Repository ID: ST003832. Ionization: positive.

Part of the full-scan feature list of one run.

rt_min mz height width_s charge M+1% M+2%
8.34 217.051 6.3e4 10 - - -
8.34 472.110 5.9e4 10 - - -
8.34 393.290 5.4e4 64 - - -
8.34 222.061 5.1e4 10 - - -
8.36 333.092 2.1e5 13 - - -
8.36 294.081 1.3e5 25 - - -
8.36 235.092 1.1e5 19 - - -
8.36 187.041 9.7e4 13 - - -
8.36 218.066 8.1e4 24 - - -
8.36 141.066 5.6e4 54 - - -
8.36 217.070 5.5e4 30 - - -
8.39 354.084 4.1e5 24 - - -
8.39 328.087 2.6e5 12 - - -
8.39 284.098 1.6e5 26 - - -
8.39 305.097 1.5e5 21 - - -
8.39 428.119 1.4e5 19 - - -
8.39 293.097 1.4e5 19 - - -
8.39 263.087 1.3e5 24 - - -
8.39 220.081 1.0e5 29 - - -
8.39 298.076 1.0e5 21 - - -
8.39 371.109 7.9e4 16 - - -
8.39 289.066 6.9e4 7 - - -
8.41 219.097 4.0e5 16 - - -
8.41 447.072 2.3e5 18 - - -
8.41 325.031 2.2e5 25 - - -
8.41 318.026 1.4e5 21 - - -
8.41 666.131 6.7e4 7 - - -
8.41 138.055 6.4e4 28 - - -
8.44 189.196 4.3e5 19 1 15 -
8.44 230.006 2.4e5 19 - - -
8.44 257.076 2.0e5 16 - - -
8.44 332.075 1.7e5 13 - - -
8.44 102.128 1.5e5 55 - - -
8.44 274.066 1.3e5 31 - - -
8.44 255.058 1.3e5 19 - - -
8.44 190.071 1.3e5 21 - - -
8.44 192.069 1.2e5 24 - - -
8.44 206.066 1.1e5 29 - - -
8.44 200.017 1.0e5 27 - - -
8.44 216.086 9.6e4 29 - - -
